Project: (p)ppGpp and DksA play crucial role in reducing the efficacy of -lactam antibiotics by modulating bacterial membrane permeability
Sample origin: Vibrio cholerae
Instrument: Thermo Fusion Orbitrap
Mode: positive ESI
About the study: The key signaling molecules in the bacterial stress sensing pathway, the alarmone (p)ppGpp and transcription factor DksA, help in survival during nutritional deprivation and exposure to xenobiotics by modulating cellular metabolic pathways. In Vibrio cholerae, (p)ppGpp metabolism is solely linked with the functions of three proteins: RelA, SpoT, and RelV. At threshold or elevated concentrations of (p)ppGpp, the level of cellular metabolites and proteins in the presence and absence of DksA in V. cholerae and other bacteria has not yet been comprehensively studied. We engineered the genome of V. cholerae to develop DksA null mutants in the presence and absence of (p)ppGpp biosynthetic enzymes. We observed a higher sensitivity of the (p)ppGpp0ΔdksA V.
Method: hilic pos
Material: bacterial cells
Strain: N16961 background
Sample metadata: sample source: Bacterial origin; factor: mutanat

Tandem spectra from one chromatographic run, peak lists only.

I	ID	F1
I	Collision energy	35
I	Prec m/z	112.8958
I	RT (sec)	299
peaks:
'51.1318','100'
'84.1350','99'
'100.6323','90'
'108.1059','96'
'109.7167','90'
$$$$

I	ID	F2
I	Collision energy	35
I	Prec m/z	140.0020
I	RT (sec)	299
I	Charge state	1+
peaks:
'52.0497','79'
'69.0338','100'
'71.0077','71'
'98.9846','82'
$$$$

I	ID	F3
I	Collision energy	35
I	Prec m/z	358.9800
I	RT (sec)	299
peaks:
'59.9907','9'
'60.9707','8'
'72.0810','11'
'88.0220','55'
'116.0534','100'
'126.0299','8'
'149.9827','12'
'150.0012','11'
'166.0364','11'
'238.8078','8'
'282.9236','7'
'290.7944','8'
'355.7877','8'
'358.9817','43'
$$$$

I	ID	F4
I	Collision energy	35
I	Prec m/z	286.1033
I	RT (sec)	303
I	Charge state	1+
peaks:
'70.0654','4'
'135.0305','5'
'152.0573','100'
'153.0414','5'
'153.0542','8'
'153.0605','31'
'154.0621','14'
'156.0518','5'
$$$$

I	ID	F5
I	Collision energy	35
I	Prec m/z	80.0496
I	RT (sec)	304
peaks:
'53.0390','7'
'80.0499','100'
$$$$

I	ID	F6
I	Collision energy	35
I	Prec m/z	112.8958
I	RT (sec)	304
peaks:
'57.9646','95'
'96.0192','100'
'99.8966','86'
'112.8964','97'
$$$$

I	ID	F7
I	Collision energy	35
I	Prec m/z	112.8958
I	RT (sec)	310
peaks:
'55.8964','42'
'55.8983','38'
'112.8960','100'
$$$$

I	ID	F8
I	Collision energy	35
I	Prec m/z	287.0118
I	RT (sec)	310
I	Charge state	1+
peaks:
'92.0660','53'
'94.9301','58'
'112.8960','100'
'143.0985','50'
$$$$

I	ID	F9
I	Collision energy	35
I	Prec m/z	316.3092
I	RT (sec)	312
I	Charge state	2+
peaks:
'55.9178','20'
'58.0655','100'
'65.6292','17'
'78.1233','17'
'80.7594','19'
'99.8765','20'
'104.2266','19'
'115.3766','17'
'126.1870','19'
'140.1437','50'
'176.0645','17'
'180.3848','17'
'240.1922','22'
'311.9125','18'
'316.3110','24'
'324.6007','17'
'368.3233','18'
'399.5941','18'
'452.6746','18'
'492.4775','100'
'493.4798','45'
'617.2080','18'
$$$$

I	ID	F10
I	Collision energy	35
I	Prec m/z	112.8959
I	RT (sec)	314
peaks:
'70.0346','21'
'78.9839','22'
'112.8961','100'
$$$$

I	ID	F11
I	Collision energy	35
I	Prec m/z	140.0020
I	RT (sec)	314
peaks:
'56.6386','78'
'57.3865','80'
'62.8105','78'
'64.6573','86'
'98.9846','100'
'100.4878','91'
'103.6266','98'
'121.0400','100'
'123.9325','85'
$$$$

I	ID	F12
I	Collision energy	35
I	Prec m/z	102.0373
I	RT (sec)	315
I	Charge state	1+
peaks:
'60.0448','100'
'61.0286','22'
'74.0063','84'
'85.9425','7'
'102.0377','59'
$$$$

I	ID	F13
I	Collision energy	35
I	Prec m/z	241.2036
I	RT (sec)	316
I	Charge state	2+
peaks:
'58.0655','100'
'67.0545','4'
'81.0704','22'
'84.0810','8'
'98.9759','36'
'116.9864','9'
'123.1173','21'
'140.0020','5'
'140.1439','5'
'177.0078','5'
'241.2045','22'
'342.2652','40'
'343.2690','6'
$$$$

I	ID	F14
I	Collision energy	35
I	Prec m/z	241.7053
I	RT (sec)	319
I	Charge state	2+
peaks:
'58.0655','93'
'74.2155','8'
'76.1853','8'
'81.0702','24'
'84.0811','13'
'92.1654','8'
'98.1958','9'
'98.9758','100'
'116.9862','36'
'123.1170','26'
'133.2840','9'
'134.9971','8'
'138.0631','9'
'140.0023','13'
'142.1596','11'
'144.0345','9'
'167.0672','9'
'173.6374','8'
'177.0078','23'
'241.7061','12'
'342.2655','37'
'343.2684','15'
$$$$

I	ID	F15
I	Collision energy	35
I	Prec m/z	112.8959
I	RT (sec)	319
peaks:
'76.9443','21'
'84.9280','22'
'112.8961','100'
$$$$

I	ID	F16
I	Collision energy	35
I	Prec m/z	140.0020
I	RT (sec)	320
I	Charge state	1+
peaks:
'60.0394','50'
'64.3179','56'
'69.0338','100'
'75.6996','50'
'107.3802','47'
$$$$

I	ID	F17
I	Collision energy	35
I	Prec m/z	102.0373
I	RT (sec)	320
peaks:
'60.0448','100'
'61.0288','15'
'70.0396','6'
'74.0064','99'
'102.0378','69'
$$$$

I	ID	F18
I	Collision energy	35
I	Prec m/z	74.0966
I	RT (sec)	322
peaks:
'51.1279','3'
'74.0969','100'
$$$$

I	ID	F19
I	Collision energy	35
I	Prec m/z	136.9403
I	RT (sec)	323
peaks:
'81.0702','89'
'94.0403','36'
'95.0860','38'
'110.0352','60'
'119.0356','100'
$$$$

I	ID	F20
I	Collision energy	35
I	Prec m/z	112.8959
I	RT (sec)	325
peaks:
'57.3806','26'
'61.3951','20'
'66.5104','19'
'66.8115','19'
'70.5527','20'
'79.9589','19'
'88.5991','22'
'112.8963','100'
$$$$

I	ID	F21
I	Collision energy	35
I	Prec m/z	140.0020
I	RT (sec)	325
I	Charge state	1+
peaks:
'52.5243','100'
'53.3836','100'
'62.5811','97'
'66.1424','96'
'68.2527','97'
'69.0338','97'
'104.6968','90'
'126.0670','88'
$$$$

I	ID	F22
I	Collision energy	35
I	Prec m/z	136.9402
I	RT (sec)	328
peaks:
'55.0294','40'
'75.9844','30'
'81.0702','60'
'91.0545','52'
'92.0581','33'
'94.0404','42'
'110.0354','48'
'119.0355','100'
$$$$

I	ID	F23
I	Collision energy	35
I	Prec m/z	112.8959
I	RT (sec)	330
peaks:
'78.0083','22'
'104.8987','22'
'112.8960','100'
$$$$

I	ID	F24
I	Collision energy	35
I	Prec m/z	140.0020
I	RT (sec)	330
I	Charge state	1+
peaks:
'59.0900','58'
'69.0339','100'
'93.0823','63'
'98.9760','54'
'98.9843','70'
$$$$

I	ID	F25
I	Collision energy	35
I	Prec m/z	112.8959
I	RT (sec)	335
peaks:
'56.4530','40'
'64.5452','40'
'65.6059','36'
'76.6862','38'
'79.7111','36'
'103.2533','30'
'112.8961','100'
$$$$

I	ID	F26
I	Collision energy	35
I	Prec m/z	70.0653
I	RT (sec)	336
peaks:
'57.0377','9'
'70.0655','100'
$$$$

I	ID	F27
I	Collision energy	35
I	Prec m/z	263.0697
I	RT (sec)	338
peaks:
'103.1267','16'
'112.8964','100'
'114.8933','58'
'142.0326','65'
'161.9030','17'
'220.0655','16'
$$$$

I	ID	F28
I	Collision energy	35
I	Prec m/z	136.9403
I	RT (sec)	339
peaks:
'81.0702','78'
'91.0546','100'
'92.0246','44'
'94.0402','49'
'119.0357','82'
'120.9663','41'
'133.1422','45'
$$$$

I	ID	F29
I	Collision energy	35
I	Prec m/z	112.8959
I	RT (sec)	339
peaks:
'52.4734','35'
'58.1893','33'
'67.4218','30'
'71.0603','33'
'71.6238','35'
'72.1677','34'
'112.8959','100'
$$$$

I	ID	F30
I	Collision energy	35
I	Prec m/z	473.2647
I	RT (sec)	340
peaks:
'59.0607','100'
'78.0169','5'
'112.8959','5'
'114.8937','9'
'230.7719','5'
'230.9229','13'
'284.3389','5'
'322.9706','53'
'324.9694','5'
$$$$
